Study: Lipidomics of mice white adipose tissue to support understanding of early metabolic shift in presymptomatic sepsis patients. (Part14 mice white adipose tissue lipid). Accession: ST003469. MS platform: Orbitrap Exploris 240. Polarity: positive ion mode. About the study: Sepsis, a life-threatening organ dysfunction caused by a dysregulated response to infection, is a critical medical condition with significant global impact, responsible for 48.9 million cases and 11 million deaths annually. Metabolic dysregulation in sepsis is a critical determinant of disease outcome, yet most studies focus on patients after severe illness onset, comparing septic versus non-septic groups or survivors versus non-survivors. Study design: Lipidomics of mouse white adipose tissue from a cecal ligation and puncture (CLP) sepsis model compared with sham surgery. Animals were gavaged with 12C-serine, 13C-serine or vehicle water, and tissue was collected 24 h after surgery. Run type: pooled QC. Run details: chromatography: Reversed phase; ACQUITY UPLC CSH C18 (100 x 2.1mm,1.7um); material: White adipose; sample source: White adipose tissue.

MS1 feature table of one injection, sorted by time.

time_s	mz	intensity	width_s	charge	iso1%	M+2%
325	818.283	1.4e6	6	1	57	-
325	934.129	9.8e5	5	1	88	61
325	610.183	8.2e5	6	1	60	-
325	655.220	8.1e5	6	1	62	68
325	706.482	7.6e5	6	-	-	-
325	759.208	7.4e5	5	-	-	-
325	429.089	7.2e5	8	-	-	-
325	808.262	6.1e5	6	-	-	-
325	671.167	5.3e6	5	-	-	-
325	968.260	5.0e6	5	1	88	82
325	672.165	4.5e6	6	1	42	-
325	445.120	3.8e6	6	1	47	26
325	299.062	2.2e6	6	1	19	-
325	693.170	1.9e6	5	1	29	-
325	834.292	1.7e6	5	1	56	-
325	697.254	1.6e6	6	-	-	-
325	285.009	1.2e6	5	-	-	-
325	268.979	1.1e6	6	-	-	-
325	685.259	9.5e5	5	1	61	-
325	626.536	7.9e5	6	-	-	-
325	500.467	6.5e5	6	-	-	-
325	308.026	6.4e5	5	-	-	-
325	373.081	6.0e5	3	-	-	-
326	712.291	5.4e6	5	1	65	49
326	832.294	2.9e6	6	-	-	-
326	691.172	2.6e6	5	-	-	-
326	692.170	1.9e6	5	-	-	-
326	711.268	1.1e6	5	-	-	-
326	933.126	1.0e6	6	-	-	-
326	675.200	8.9e5	6	-	-	-
326	676.197	8.9e5	6	1	54	-
326	797.162	8.6e5	16	-	-	-
326	519.138	8.2e5	7	-	-	-
326	240.096	7.2e5	16	-	-	-
326	359.029	7.0e5	6	-	-	-
327	1002.268	1.5e6	6	1	74	44
327	1000.267	1.1e6	7	-	-	-
327	611.363	8.7e5	5	-	-	-
327	383.331	7.7e5	5	-	-	-
327	761.204	7.5e5	3	-	-	-
327	957.244	5.9e5	6	-	-	-
327	744.260	1.7e6	31	1	59	46
327	806.264	1.7e6	12	-	-	-
327	1001.269	1.4e6	6	-	-	-
327	820.282	9.1e5	6	-	-	-
331	859.533	8.3e5	6	1	54	19
331	876.560	3.5e6	5	1	46	16
331	1029.227	1.1e6	6	1	87	53
331	1028.226	1.0e6	7	-	-	-
332	972.164	2.7e6	6	1	86	73
332	754.538	2.5e6	7	1	55	17
332	833.297	2.1e6	16	-	-	-
332	837.621	6.8e5	7	1	56	20
332	798.163	6.6e5	6	-	-	-
332	554.443	6.3e5	7	1	27	-
333	804.227	6.4e6	6	1	71	62
333	767.135	5.1e6	6	1	72	57
333	783.110	4.8e6	6	1	68	63
333	745.154	4.3e6	5	1	76	64
333	741.195	3.6e6	5	1	69	57
333	799.161	5.8e5	9	-	-	-
333	727.143	1.1e6	5	1	66	58
333	788.197	7.0e5	5	1	80	-
334	517.903	2.3e6	5	2	64	-
334	1034.797	6.0e5	5	1	66	19
334	712.526	6.6e5	9	-	-	-
334	896.166	5.7e5	9	-	-	-
336	694.481	4.5e6	8	1	45	13
337	926.252	2.6e6	7	1	89	74
337	788.269	3.6e6	6	1	76	61
337	670.505	8.0e5	6	1	46	-
338	759.204	7.9e5	6	1	71	61
338	807.265	7.9e5	12	-	-	-
338	480.441	6.5e5	5	1	34	-
339	612.200	7.3e6	7	1	53	38
340	877.160	2.4e6	5	1	78	65
340	933.127	1.9e6	8	1	90	87
340	917.151	1.7e6	6	1	90	90
340	938.212	1.2e6	5	1	83	-
340	640.232	7.6e5	6	1	62	-
340	830.569	4.2e6	13	-	-	-
340	954.243	3.5e6	6	1	90	80
340	902.575	2.9e6	6	1	54	15
340	672.165	1.1e6	12	1	59	57
340	1000.268	9.4e5	7	1	84	90
340	726.531	8.1e5	4	1	54	18
340	885.549	6.0e5	6	1	58	-
341	920.150	9.0e5	6	1	54	-
342	754.563	2.2e6	5	1	50	18
342	698.499	1.8e6	5	1	52	-
342	831.573	2.3e6	12	1	38	-
342	742.537	8.8e5	7	1	43	-
343	582.473	1.0e6	5	1	50	-
343	596.489	7.8e5	6	1	56	-
344	554.442	2.8e6	6	1	41	16
344	575.370	1.1e6	5	1	55	-
344	610.504	9.7e5	6	1	29	-
344	762.506	8.4e5	5	1	42	-
344	820.281	6.2e5	21	1	61	-
344	714.214	6.6e6	6	1	62	46
344	559.397	1.2e6	5	1	37	-
344	708.112	6.4e5	7	-	-	-
344	709.110	5.7e5	6	1	38	-
344	429.089	5.7e5	9	-	-	-
345	202.078	4.9e6	13	1	11	-
345	762.543	3.8e6	7	1	49	14
345	864.232	3.7e6	7	1	79	80
345	669.156	2.1e6	9	1	69	70
345	299.062	1.5e6	7	1	22	-
345	822.147	1.4e6	6	1	79	66
345	728.231	1.4e6	8	-	-	-
345	729.231	1.1e6	6	-	-	-
345	203.086	1.0e6	13	-	-	-
345	707.112	7.8e5	8	-	-	-
345	708.555	7.0e5	7	-	-	-
345	819.283	6.9e5	22	-	-	-
345	841.154	6.8e5	5	1	71	77
346	801.162	2.9e6	5	1	72	81
346	857.130	1.4e6	5	1	68	76
346	878.252	1.1e6	5	1	84	69
348	910.219	1.5e6	9	1	78	-
349	682.482	9.7e5	7	1	46	-
349	700.197	6.3e5	9	1	60	-
349	926.204	5.8e5	4	-	-	-
350	850.252	9.5e5	7	-	-	-
350	939.210	7.8e5	6	-	-	-
350	954.244	5.6e6	7	1	80	80
350	933.127	3.1e6	7	1	87	82
350	877.160	2.2e6	6	1	74	69
350	917.150	2.2e6	6	1	90	95
350	689.560	1.7e6	7	1	50	15
350	851.254	8.3e5	5	1	73	35
350	938.211	6.1e5	5	-	-	-
350	764.582	5.9e5	12	-	-	-
351	788.269	2.2e6	6	1	70	54
352	880.160	7.4e5	7	-	-	-
352	355.070	2.6e6	7	1	28	-
352	647.144	1.7e6	6	1	54	48
352	668.263	1.7e6	6	1	68	-
352	627.148	1.2e6	5	-	-	-
352	519.139	1.1e6	7	1	47	28
352	627.161	8.9e5	5	-	-	-
352	627.270	8.6e5	5	1	60	-
352	628.145	8.5e5	4	-	-	-
352	429.089	5.7e5	7	1	46	22
353	445.120	4.8e6	6	1	40	27
353	640.232	6.5e5	7	1	57	42
353	832.294	2.0e6	7	1	83	56
353	806.265	9.3e5	7	1	68	32
354	519.438	5.0e6	6	1	36	9
354	804.265	1.9e6	7	-	-	-
354	570.545	1.5e6	5	1	40	-
354	742.196	1.1e6	8	-	-	-
354	662.513	9.7e5	8	1	37	-
355	479.446	3.4e6	6	1	38	7
355	542.515	1.4e6	5	1	39	-
355	792.553	1.1e6	7	1	53	-
355	556.531	8.2e5	5	1	38	-
355	535.413	7.5e5	5	1	30	-
355	514.482	6.5e5	5	1	31	-
356	517.902	8.7e5	5	2	62	-
357	670.508	1.1e6	5	1	47	-
357	928.251	8.8e5	8	-	-	-
357	726.567	7.2e5	5	1	60	17
357	818.241	3.2e6	6	1	68	60
357	767.135	1.6e6	5	1	76	61
357	752.560	5.9e5	7	1	38	-
358	804.226	3.5e6	5	1	69	59
358	783.110	3.3e6	5	1	64	55
358	745.154	2.6e6	5	1	68	59
359	578.127	9.6e5	5	-	-	-
359	670.242	6.3e6	7	1	61	45
359	577.127	1.5e6	7	-	-	-
359	579.128	6.1e5	5	1	34	-
360	698.274	1.2e6	5	1	71	51
360	1000.268	7.6e5	8	1	88	-
361	764.556	1.2e6	7	-	-	-
361	1001.196	7.3e5	5	1	96	52
361	1000.195	7.1e5	5	-	-	-
361	972.164	2.3e6	7	1	84	78
362	1028.227	1.1e6	7	-	-	-
362	646.505	9.3e5	5	1	46	-
363	1029.227	1.1e6	7	1	80	51
363	702.569	8.0e5	4	1	49	-
363	723.143	2.8e6	4	1	63	54
363	744.261	1.9e6	14	-	-	-
363	730.245	1.3e6	3	1	70	51
363	746.261	7.7e5	16	-	-	-
364	782.564	1.5e6	6	1	31	24
364	579.104	9.4e5	3	-	-	-
365	788.521	1.0e6	4	-	-	-
365	664.527	1.6e6	6	-	-	-
366	688.527	2.4e6	7	-	-	-
366	742.538	5.8e6	5	1	41	-
366	896.297	3.9e6	10	1	36	-
368	429.089	6.5e6	7	-	-	-
368	225.043	6.3e6	8	-	-	-
368	212.566	5.6e6	8	-	-	-
368	446.120	4.7e6	6	-	-	-
368	281.051	3.6e6	6	-	-	-
368	341.018	3.2e6	5	-	-	-
368	463.130	3.0e6	8	-	-	-
368	297.082	2.9e6	7	-	-	-
368	901.261	2.8e6	8	1	72	-
368	248.059	2.4e6	7	-	-	-
368	213.315	2.4e6	7	-	-	-
368	212.937	1.6e6	8	-	-	-
368	877.262	6.8e6	8	-	-	-
368	853.335	5.3e6	5	-	-	-
368	864.266	4.2e6	8	1	83	-
368	227.022	4.1e6	5	-	-	-
368	223.064	3.9e6	8	-	-	-
368	835.231	3.7e6	6	-	-	-
368	308.026	3.5e6	8	-	-	-
368	853.386	3.2e6	7	-	-	-
368	213.065	3.1e6	8	-	-	-
368	212.559	2.7e6	7	-	-	-
368	389.112	2.3e6	8	-	-	-
369	857.200	7.6e6	7	1	54	42
369	891.277	7.2e6	9	-	-	-
369	212.816	3.6e6	8	-	-	-
369	836.230	3.5e6	6	-	-	-
369	719.570	3.3e6	8	-	-	-
369	876.265	2.6e6	7	-	-	-
369	628.194	2.5e6	5	-	-	-
369	415.037	2.4e6	7	-	-	-
369	227.449	2.3e6	8	-	-	-
369	577.126	1.8e6	8	-	-	-
369	283.030	1.5e6	7	-	-	-
370	285.010	7.0e6	7	-	-	-
370	907.267	2.0e6	5	-	-	-
370	503.108	2.0e6	8	-	-	-
370	866.265	3.1e6	4	-	-	-
370	739.547	2.8e6	6	-	-	-
371	430.089	2.3e6	8	-	-	-
372	720.496	7.2e6	7	1	51	-
372	718.538	4.6e6	8	-	-	-
373	738.543	3.9e6	10	-	-	-
375	780.553	8.1e5	6	-	-	-
376	519.139	4.8e6	6	1	46	36
376	609.189	3.1e6	5	1	51	35
376	758.276	2.7e6	6	1	67	57
376	568.457	2.4e6	6	1	38	-
376	654.248	1.9e6	6	-	-	-
376	655.247	1.3e6	5	-	-	-
377	744.260	7.7e6	8	1	67	50
377	723.143	6.9e6	8	1	62	56
377	563.074	4.7e6	6	1	56	38
377	707.169	4.0e6	6	1	60	45
377	475.004	1.8e6	5	1	33	25
377	582.473	1.8e6	6	1	45	-
377	655.195	1.2e6	6	-	-	-
377	780.229	1.0e6	19	-	-	-
377	656.195	9.8e5	5	1	59	-
378	579.106	4.8e6	6	1	53	30
378	728.231	4.0e6	6	1	71	-
378	727.234	1.3e6	6	-	-	-
378	716.230	1.1e6	7	-	-	-
378	717.229	8.5e5	6	1	72	-
378	890.574	5.7e5	7	-	-	-
378	769.140	8.8e5	5	1	75	64
378	637.184	6.8e5	5	-	-	-
378	612.163	6.2e5	9	-	-	-
379	1043.278	6.3e5	11	1	82	-
379	819.172	7.3e6	6	1	74	67
379	768.553	3.4e6	6	1	43	16
379	726.531	2.8e6	6	1	43	14
379	790.574	1.5e6	9	1	50	-
379	868.225	1.1e6	6	-	-	-
379	804.551	8.2e5	7	1	54	-
379	877.161	7.4e5	6	1	84	80
380	968.260	3.2e6	7	1	83	75
380	801.161	2.4e6	6	1	75	64
380	729.123	1.9e6	6	1	68	52
380	681.472	1.2e6	6	1	44	-
380	927.251	6.4e5	9	1	82	58
380	824.168	5.8e5	5	-	-	-
381	857.129	1.3e6	11	1	68	69
381	622.504	1.3e6	5	1	42	-
381	508.473	1.8e6	6	1	30	-
381	841.154	1.4e6	10	1	81	76
381	526.483	1.0e6	6	1	42	-
381	629.193	6.9e5	3	-	-	-
382	864.227	6.8e6	6	1	77	72
382	940.228	3.6e6	7	1	77	77
382	1014.248	1.0e6	5	1	85	70
382	678.567	9.5e5	7	1	47	-
382	954.241	8.4e5	8	1	91	81
382	572.504	7.2e5	4	-	-	-
383	730.208	1.9e6	5	1	67	42
383	986.216	2.7e6	13	1	91	83
383	714.507	1.3e6	7	1	45	19
383	646.505	1.1e6	6	1	46	-
383	648.254	9.3e5	6	1	53	39
383	600.535	6.4e5	6	1	42	-
383	674.535	5.8e5	5	1	45	-
385	620.465	9.2e5	8	1	45	-
385	702.569	7.8e5	5	1	65	-
386	654.247	2.3e6	6	1	65	50
386	647.145	7.8e5	5	1	61	62
387	522.151	1.2e6	6	1	46	32
387	788.232	1.0e6	5	1	65	47
387	450.431	8.0e5	6	-	-	-
388	519.139	2.7e6	8	1	50	31
388	743.173	7.6e5	5	1	72	62
388	878.241	7.3e5	3	1	82	-
389	892.257	3.0e6	7	1	86	83
389	499.413	9.6e5	8	1	36	-
389	804.161	7.7e5	6	-	-	-
389	536.504	6.5e5	5	-	-	-
389	445.120	2.4e6	10	-	-	-
389	842.198	6.7e5	5	-	-	-
389	972.167	5.9e5	3	-	-	-
390	709.168	7.0e6	10	-	-	-
390	725.142	6.5e6	10	-	-	-
390	740.559	3.0e6	9	1	42	-
390	522.488	1.3e6	7	-	-	-
390	718.228	7.5e5	12	-	-	-
390	550.520	3.1e6	6	1	41	13
390	593.158	2.4e6	6	1	61	-
390	477.430	1.8e6	5	1	28	-
391	429.089	8.1e5	9	1	36	-
391	418.995	6.3e5	8	-	-	-
392	758.276	6.1e6	8	1	66	55
392	703.150	3.0e6	6	-	-	-
392	612.164	2.6e6	8	1	44	46
392	704.147	2.2e6	6	-	-	-
392	716.229	1.8e6	10	1	70	-
392	203.086	1.8e6	7	-	-	-
392	770.141	1.5e6	7	1	64	34
392	833.588	1.2e6	10	-	-	-
392	671.242	1.1e6	23	-	-	-
392	764.521	8.8e5	16	-	-	-
392	359.028	8.8e5	8	1	38	-
392	795.573	7.2e5	12	-	-	-
392	357.067	6.6e5	7	-	-	-
392	726.141	3.6e6	9	1	42	20
392	475.003	3.3e6	8	1	46	34
392	727.234	1.6e6	6	-	-	-
392	684.203	1.5e6	8	-	-	-
392	523.098	9.7e5	8	-	-	-
392	618.154	6.7e5	6	-	-	-
392	524.098	6.2e5	5	-	-	-
393	656.195	2.5e6	7	1	67	37
393	769.140	1.7e6	8	-	-	-
393	746.221	6.3e5	6	-	-	-
394	655.195	3.6e6	7	-	-	-
394	832.584	1.7e6	12	-	-	-
394	601.133	9.7e5	7	-	-	-
394	791.122	6.8e5	8	1	65	-
394	555.176	6.1e5	34	-	-	-
394	710.168	2.9e6	10	1	66	-
394	594.472	1.6e6	8	1	48	-
395	742.563	1.5e6	6	1	55	-
395	765.524	5.9e5	14	-	-	-
396	759.593	4.3e6	5	1	53	-
396	570.548	2.2e6	5	1	51	-
396	369.352	4.3e6	9	1	29	-
396	688.527	2.1e6	10	1	40	-
396	794.570	1.7e6	10	-	-	-
396	706.539	1.3e6	7	1	44	-
396	882.601	6.5e5	5	-	-	-
397	746.512	5.8e6	6	1	46	-
397	764.561	2.3e6	10	1	50	-
397	730.537	1.2e6	8	1	41	-
397	736.584	1.1e6	5	1	47	-
397	636.520	9.8e5	7	1	56	-
397	790.535	6.1e5	5	1	55	-
398	776.559	2.1e6	7	1	74	-
398	371.264	8.8e5	7	2	51	-
398	778.534	6.2e5	11	-	-	-
399	766.574	5.0e6	8	1	49	11
399	972.164	1.1e6	7	1	77	74
399	748.520	1.0e6	6	1	24	-
399	629.195	8.9e5	83	-	-	-
399	722.512	7.0e5	9	1	65	-
400	659.491	6.9e5	6	2	79	-
400	986.216	1.8e6	8	1	94	89
400	904.591	8.5e5	7	1	67	-
401	725.557	3.5e6	7	1	42	13
401	716.558	1.8e6	24	1	45	-
401	750.565	1.3e6	7	1	46	26
401	878.576	8.2e5	6	1	51	-
401	718.479	6.7e5	7	-	-	-
402	494.457	1.3e6	6	-	-	-
402	924.271	1.2e6	3	1	82	77
402	892.301	1.0e6	8	1	80	77
402	451.415	6.4e5	6	1	35	-
402	1000.268	3.7e6	7	1	95	91
402	928.591	1.7e6	7	1	54	21
402	1057.332	5.8e5	5	1	78	61
403	628.194	1.4e6	82	-	-	-
404	714.543	3.3e6	24	1	47	-
405	801.162	1.9e6	7	1	70	59
405	580.192	7.0e5	7	1	58	40
405	864.230	2.9e6	7	1	80	69
405	892.256	2.0e6	7	1	85	64
405	594.473	1.7e6	8	1	41	-
405	893.192	1.1e6	7	1	80	78
405	878.243	9.8e5	6	1	86	64
